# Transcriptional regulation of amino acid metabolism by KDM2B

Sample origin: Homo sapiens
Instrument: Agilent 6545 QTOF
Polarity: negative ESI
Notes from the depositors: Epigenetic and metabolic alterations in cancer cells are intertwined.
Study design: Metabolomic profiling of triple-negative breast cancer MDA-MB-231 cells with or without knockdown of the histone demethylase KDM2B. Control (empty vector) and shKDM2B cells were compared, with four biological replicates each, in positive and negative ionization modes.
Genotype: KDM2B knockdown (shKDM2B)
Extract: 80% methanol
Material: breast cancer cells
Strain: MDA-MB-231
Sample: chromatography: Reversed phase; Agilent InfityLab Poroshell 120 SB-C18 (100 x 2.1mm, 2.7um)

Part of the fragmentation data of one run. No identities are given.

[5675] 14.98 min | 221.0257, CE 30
#mz	height
58.9931	40
89.0036	214
113.0008	41
130.0166	43
131.0120	179
145.0287	90
154.9914	87
174.0242	376
175.0191	999
176.0173	104
185.8742	57
191.0140	74

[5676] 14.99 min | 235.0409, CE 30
#mz	height
89.0033	97
102.0037	234
102.9997	999
104.0196	90
159.0064	156
174.0242	202
188.0392	302
189.0361	631
194.9862	91
214.9939	248
216.0355	85
217.0326	564
218.0312	642
235.0438	246

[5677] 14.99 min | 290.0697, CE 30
#mz	height
129.0198	103
130.0153	513
131.0124	653
144.0315	805
145.0284	999
159.0445	102
186.9973	251
204.9881	136
207.0043	138
228.9901	154
244.0292	147
246.0628	221
247.0582	146
248.9959	106

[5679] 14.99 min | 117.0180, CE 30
#mz	height
51.7296	290
56.4242	287
71.2016	299
73.0277	999
99.9243	452

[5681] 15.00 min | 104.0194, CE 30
#mz	height
51.1911	999
64.8741	791
82.4596	881
92.8698	841

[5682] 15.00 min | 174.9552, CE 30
#mz	height
118.9647	85
146.9608	999
154.9915	45
160.9754	73
174.9552	131

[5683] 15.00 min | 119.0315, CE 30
#mz	height
54.2605	330
57.1929	349
71.5087	999
88.8101	312
93.9910	435
98.0386	329
104.3797	409
111.4146	351

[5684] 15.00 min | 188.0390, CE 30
#mz	height
57.9968	272
58.9931	143
67.9846	125
99.9243	170
100.9518	999
102.9977	129
123.0044	172
125.0958	259
144.9423	237
166.9917	181

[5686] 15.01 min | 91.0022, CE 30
#mz	height
80.2092	999

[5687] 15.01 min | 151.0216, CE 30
#mz	height
104.0197	179
105.0159	999
130.0152	85
131.0124	419

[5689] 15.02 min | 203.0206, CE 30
#mz	height
129.0198	73
130.0166	196
157.0152	348
158.0108	999

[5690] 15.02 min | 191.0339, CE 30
#mz	height
58.9932	106
87.9236	52
102.9472	999
103.9191	43
130.0166	77
146.9371	343
170.9855	41

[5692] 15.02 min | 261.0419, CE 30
#mz	height
129.0198	267
130.0166	999
131.0122	611
217.0327	161
218.0309	244
243.0306	104
244.0288	89
261.0435	91

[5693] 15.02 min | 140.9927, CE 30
#mz	height
54.1821	955
58.7344	960
72.9786	996
77.2971	847
101.2292	999
117.2458	969

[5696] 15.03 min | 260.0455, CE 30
#mz	height
128.0234	64
129.0198	586
130.0166	999
131.0123	267
216.0384	97
217.0356	288
218.0308	96
242.0343	79
243.0306	137
260.0462	75

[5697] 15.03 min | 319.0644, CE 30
#mz	height
130.0152	329
131.0123	278
173.0269	370
174.0240	999
175.0193	713
187.0430	310
188.0399	548
189.0363	289
214.9942	297
278.9885	443
287.0395	254
298.9917	397
301.0564	788
302.0505	514

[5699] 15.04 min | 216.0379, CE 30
#mz	height
59.0124	13
71.9958	15
85.0125	28
86.0084	108
87.0051	38
111.9014	11
143.0348	25
152.9959	14
171.0303	100
194.9862	17
197.0031	12
198.0273	18
199.0221	54
216.0385	999

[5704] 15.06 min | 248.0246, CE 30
#mz	height
103.0007	91
130.0166	108
131.0123	94
173.0276	188
174.0241	809
175.0192	494
201.0222	164
202.0197	999
203.0147	642
217.0366	142
218.0310	558
219.0260	341
220.0297	134
221.0266	112

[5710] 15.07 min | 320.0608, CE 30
#mz	height
130.0166	370
131.0123	389
174.0240	907
175.0194	999
188.0392	725
189.0358	509
276.0549	189
277.0495	179
278.9885	187
288.0331	413
298.9917	181
301.0520	385
302.0507	858
303.0487	299

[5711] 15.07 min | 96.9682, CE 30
#mz	height
78.9574	999
79.9556	60

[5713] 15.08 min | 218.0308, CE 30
#mz	height
86.0085	34
87.0051	64
130.0152	8
144.0311	28
145.0284	21
171.0302	8
172.0274	85
173.0223	107
200.0193	26
201.0158	16
218.0310	999

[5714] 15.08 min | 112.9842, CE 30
#mz	height
68.9942	999
112.9837	57

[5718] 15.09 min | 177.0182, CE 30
#mz	height
92.9947	851
113.0008	999
115.0190	119
130.0166	236
131.0135	580
132.0121	873
177.0178	444

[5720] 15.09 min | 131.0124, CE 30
#mz	height
53.5689	749
56.4845	713
69.0873	822
102.9086	872
114.7772	913
122.7499	768
131.0123	999

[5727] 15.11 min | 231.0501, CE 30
#mz	height
86.0083	52
87.0052	57
99.9243	42
100.0248	21
101.0209	26
115.9193	36
116.9273	17
144.9225	13
182.9878	15
190.9915	23
210.9992	22
213.0372	14
214.0346	13
231.0514	999

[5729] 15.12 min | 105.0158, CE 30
#mz	height
52.9678	245
70.4666	999
97.7162	359

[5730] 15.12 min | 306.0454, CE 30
#mz	height
130.0164	178
131.0122	244
173.0270	173
174.0240	963
175.0191	999
243.0307	71
244.0257	122
245.0230	78
262.0372	176
263.0341	104
266.9872	104
287.0391	283
288.0330	704
289.0326	244

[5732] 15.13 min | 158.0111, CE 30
#mz	height
102.9878	57
114.9873	86
129.0199	115
130.0165	999
131.0122	868
158.0106	217

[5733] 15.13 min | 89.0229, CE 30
#mz	height
67.8572	127
71.1743	158
78.2908	90
89.0231	999

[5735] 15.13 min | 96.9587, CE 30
#mz	height
78.9574	954
79.9563	39
96.9584	999

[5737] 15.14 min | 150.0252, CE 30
#mz	height
104.0195	714
105.0159	999
130.0165	430
131.0123	500

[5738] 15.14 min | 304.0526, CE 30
#mz	height
130.0166	155
131.0123	103
145.0284	105
154.9915	90
173.0271	852
174.0222	999
175.0193	223
242.0348	93
243.0307	130
260.0464	92
261.0396	142
282.9824	93
286.0414	519
287.0396	641

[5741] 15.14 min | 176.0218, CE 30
#mz	height
87.0051	42
92.9939	258
113.0008	229
118.9647	145
130.0166	140
131.0137	149
146.9592	999
147.9630	56
154.9915	72
160.9758	85
176.0206	116

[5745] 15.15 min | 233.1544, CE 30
#mz	height
87.0052	71
101.0210	38
102.0037	106
102.9998	102
131.0123	10
144.0313	12
158.0108	12
187.0433	35
188.0396	96
192.9898	18
212.9959	17
215.0331	20
216.0385	19
233.1546	999

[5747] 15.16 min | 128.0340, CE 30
#mz	height
50.2442	233
51.1026	261
52.7070	274
56.6467	275
57.5569	279
66.8065	300
71.1134	476
75.3233	274
76.9758	280
77.5899	272
78.7475	236
87.9081	281
99.7455	321
128.0344	999

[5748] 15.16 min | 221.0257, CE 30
#mz	height
89.0036	250
130.0152	64
131.0122	180
145.0288	92
154.9915	52
174.0243	405
175.0192	999
176.0179	120
185.8742	51
191.0140	85

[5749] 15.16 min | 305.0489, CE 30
#mz	height
130.0152	164
131.0124	122
173.0268	398
174.0242	999
175.0193	493
220.9829	72
243.0323	101
244.0259	86
244.9828	100
261.0431	111
262.0378	134
286.0416	125
287.0396	539
288.0335	457

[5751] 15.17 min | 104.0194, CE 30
#mz	height
70.9771	999

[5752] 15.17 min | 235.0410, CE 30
#mz	height
70.9051	131
89.0033	108
102.0036	124
102.9996	999
159.0081	254
174.0243	161
188.0389	275
189.0359	549
194.9862	110
214.9944	217
216.0355	105
217.0356	383
218.0310	656
235.0433	129

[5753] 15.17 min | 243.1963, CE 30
#mz	height
146.9609	39
174.9556	45
181.1586	39
182.9878	18
197.1921	15
202.9929	24
223.0002	43
225.1504	96
226.1507	23
243.1961	999

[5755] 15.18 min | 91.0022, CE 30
#mz	height
66.9118	662
71.7069	999

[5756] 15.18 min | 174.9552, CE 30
#mz	height
118.9645	119
146.9608	999
154.9915	53
160.9760	88
174.9559	118

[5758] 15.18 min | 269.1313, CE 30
#mz	height
62.9628	999
164.9957	58
228.9901	114
248.9984	96
269.1318	930

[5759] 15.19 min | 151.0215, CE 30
#mz	height
92.9275	53
104.0196	163
105.0157	999
130.0166	157
131.0122	337

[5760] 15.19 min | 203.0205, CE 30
#mz	height
129.0197	74
130.0166	201
157.0151	373
158.0108	999

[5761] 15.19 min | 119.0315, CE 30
#mz	height
61.8042	924
64.2067	999
77.9111	896

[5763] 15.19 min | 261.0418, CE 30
#mz	height
129.0198	268
130.0166	999
131.0123	608
217.0329	173
218.0310	267
219.0269	42
243.0309	95
244.0257	88
261.0397	101

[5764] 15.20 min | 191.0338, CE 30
#mz	height
58.9932	119
87.9238	51
102.9472	999
103.9189	49
130.0167	59
146.9373	327
170.9857	56

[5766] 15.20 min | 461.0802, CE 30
#mz	height
69.9122	116
143.1354	41
354.9790	54
380.9835	104
381.1103	657
382.1146	66
400.9867	114
420.9811	60
425.1070	999
426.1071	168
440.9854	72

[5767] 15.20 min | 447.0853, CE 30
#mz	height
381.1075	95
421.1044	999
422.1053	123
435.1235	99
447.0824	720

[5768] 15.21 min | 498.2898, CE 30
#mz	height
129.0059	11
139.9665	12
310.0480	12
350.9847	13
438.9895	18
458.9893	17
478.9921	19
498.2895	999

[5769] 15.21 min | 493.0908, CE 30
#mz	height
71.0071	153
346.9901	63
366.9854	55
381.1105	92
392.9825	145
412.9860	177
421.1046	428
425.0993	86
432.9884	182
447.0815	999
448.0882	169
452.9808	280
465.0786	223
472.9936	174

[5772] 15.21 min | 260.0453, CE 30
#mz	height
128.0233	56
129.0198	595
130.0166	999
131.0123	292
216.0384	103
217.0358	294
218.0309	115
242.0350	65
243.0306	136
260.0465	97

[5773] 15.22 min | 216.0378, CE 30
#mz	height
59.0124	24
85.0125	33
86.0085	103
87.0051	40
111.0074	14
130.0152	22
143.0348	39
152.9959	20
171.0303	148
194.9862	25
197.0031	26
198.0274	23
199.0223	46
216.0385	999

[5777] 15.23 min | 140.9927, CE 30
#mz	height
59.0972	465
60.7851	421
71.4817	999
74.3549	433
106.8137	470
118.6147	455

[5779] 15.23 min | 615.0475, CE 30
#mz	height
411.0030	389
431.0126	354
454.9956	236
470.9803	421
475.0002	558
490.9857	485
494.9933	714
514.9871	690
534.9949	841
554.9991	820
574.9942	868
595.0007	999

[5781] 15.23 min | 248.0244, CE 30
#mz	height
102.9997	109
130.0152	91
131.0122	133
173.0268	191
174.0243	791
175.0192	532
184.0013	140
201.0226	159
202.0198	999
203.0148	759
217.0328	161
218.0311	450
219.0265	276
220.0290	133

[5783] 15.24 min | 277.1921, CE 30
#mz	height
130.0165	48
131.0122	659
145.0283	312
192.9897	59
233.0425	167
234.1876	999
235.1904	81
259.0383	47

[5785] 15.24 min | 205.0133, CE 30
#mz	height
130.0166	110
131.0123	224
158.0108	402
159.0083	999

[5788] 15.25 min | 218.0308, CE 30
#mz	height
86.0086	30
87.0051	73
130.0166	5
144.0315	28
145.0285	27
171.0302	7
172.0273	91
173.0244	85
198.9823	7
200.0193	17
218.0310	999

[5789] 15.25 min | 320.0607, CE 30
#mz	height
130.0152	329
131.0123	257
145.0284	180
174.0241	854
175.0189	999
188.0391	544
189.0359	633
214.9942	173
276.0549	162
288.0338	275
289.0333	143
301.0570	307
302.0504	890
303.0487	164

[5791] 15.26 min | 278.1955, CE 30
#mz	height
234.1877	999
235.1903	272

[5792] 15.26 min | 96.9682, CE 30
#mz	height
78.9574	999

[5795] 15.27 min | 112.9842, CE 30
#mz	height
68.9942	999
70.9856	62

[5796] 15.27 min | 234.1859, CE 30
#mz	height
102.0037	14
102.9997	35
188.0392	16
189.0365	12
214.9941	5
217.0332	11
234.1877	999

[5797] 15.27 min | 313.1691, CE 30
#mz	height
91.0209	215
234.1845	999
235.1901	93
268.2378	47
272.9963	43
277.1935	226
292.9837	64

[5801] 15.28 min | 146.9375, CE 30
#mz	height
87.9238	862
102.9472	999
110.0048	871

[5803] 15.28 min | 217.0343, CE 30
#mz	height
71.0157	10
86.0085	64
87.0051	66
143.0348	14
144.0314	37
152.9959	10
171.0302	44
172.0273	126
176.9970	5
178.8043	6
197.0031	12
199.0252	27
200.0189	31
217.0358	999

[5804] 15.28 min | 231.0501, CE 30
#mz	height
86.0085	58
87.0051	59
99.9240	48
100.0248	41
101.0209	26
115.9195	48
116.9273	18
144.9225	20
187.8707	18
190.9915	30
200.0194	18
210.9992	35
218.9223	15
231.0515	999

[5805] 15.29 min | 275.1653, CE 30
#mz	height
129.0198	132
130.0166	598
131.0123	369
143.0347	67
144.0314	289
145.0284	171
231.0513	103
231.1747	225
232.0471	164
257.0461	46
258.0424	40
275.1652	999

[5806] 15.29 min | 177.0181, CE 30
#mz	height
87.9683	98
92.9947	999
113.0006	913
120.9536	87
130.0152	122
131.0134	528
131.8986	90
132.0120	892
177.0172	367

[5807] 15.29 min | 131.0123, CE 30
#mz	height
50.3806	897
69.5867	909
78.7826	935
108.1560	999
131.0123	968

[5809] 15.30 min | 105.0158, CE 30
#mz	height
70.4682	999
82.3192	260

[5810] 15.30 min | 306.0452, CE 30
#mz	height
130.0166	136
131.0123	234
173.0270	162
174.0243	999
175.0192	982
218.0310	48
244.0293	139
261.0436	67
262.0383	197
263.0352	63
266.9838	69
287.0392	261
288.0338	665
289.0330	232

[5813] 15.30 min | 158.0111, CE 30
#mz	height
102.9878	65
114.9875	97
129.0196	110
130.0165	999
131.0122	835
158.0106	225

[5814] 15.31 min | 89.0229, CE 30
#mz	height
53.2988	73
56.5506	79
56.8092	70
59.6042	75
70.6662	261
79.8845	82
83.5115	79
89.0233	999

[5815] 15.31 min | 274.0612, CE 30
#mz	height
96.9583	72
128.0234	77
129.0199	687
130.0153	999
131.0123	278
143.0348	285
144.0315	456
145.0286	120
230.0529	95
231.0516	297
231.1750	561
232.0470	109
256.0518	70
257.0457	81

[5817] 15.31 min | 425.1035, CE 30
#mz	height
381.1108	999
382.1151	114
425.0996	431

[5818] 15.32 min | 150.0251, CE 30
#mz	height
104.0196	623
105.0159	999
130.0153	366
131.0122	564

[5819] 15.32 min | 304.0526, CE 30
#mz	height
130.0155	211
131.0123	111
144.0313	125
145.0284	120
173.0269	999
174.0244	984
175.0185	245
243.0307	184
244.9830	130
260.0464	102
261.0442	218
264.9882	114
286.0411	501
287.0397	712

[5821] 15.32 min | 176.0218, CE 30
#mz	height
92.9946	228
113.0009	227
118.9647	130
130.0166	82
131.0137	122
146.9607	999
147.9630	41
154.9915	51
160.9758	123
176.0221	175

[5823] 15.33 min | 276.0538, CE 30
#mz	height
130.0165	252
131.0122	330
134.0363	52
144.0313	112
145.0282	145
231.1747	100
232.0470	93
233.0426	53
234.1877	999

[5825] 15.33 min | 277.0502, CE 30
#mz	height
130.0166	50
131.0122	164
134.0363	62
145.0283	74
234.1877	999
235.1902	69

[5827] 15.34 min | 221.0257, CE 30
#mz	height
89.0042	177
92.9947	42
130.0166	46
131.0123	154
144.0330	49
145.0282	99
154.9915	71
174.0238	350
175.0190	999
176.0180	88
185.8742	45
191.0140	62

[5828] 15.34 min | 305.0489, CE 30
#mz	height
130.0164	188
131.0122	131
173.0268	356
174.0242	999
175.0193	502
243.0307	111
244.0292	73
244.9830	71
261.0432	124
262.0398	150
264.9887	100
286.0422	144
287.0395	533
288.0336	414

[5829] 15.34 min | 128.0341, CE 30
#mz	height
55.2804	271
62.4784	290
63.8835	263
64.6896	303
66.5869	283
68.0575	232
72.1362	350
77.1709	252
84.7936	271
128.0344	999

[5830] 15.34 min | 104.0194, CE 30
#mz	height
51.3746	264
59.0120	263
70.6273	999
94.3246	241

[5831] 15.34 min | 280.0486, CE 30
#mz	height
102.9997	135
130.0164	631
131.0119	999
148.0262	276
149.0230	557
217.0328	236
218.0306	768
219.0268	400
221.0016	159
233.0430	192
234.1878	140
235.1870	134
236.1919	817
240.9882	168

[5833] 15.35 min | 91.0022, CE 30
#mz	height
62.8354	350
70.9771	999

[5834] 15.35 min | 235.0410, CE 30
#mz	height
89.0033	162
102.0037	228
102.9998	999
104.0195	67
105.0158	90
131.0123	90
159.0064	146
174.0243	140
188.0399	250
189.0363	506
214.9947	174
217.0332	413
218.0313	561
235.0399	142

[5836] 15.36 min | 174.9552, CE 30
#mz	height
118.9646	95
146.9592	999
154.9915	57
160.9754	88
174.9554	134
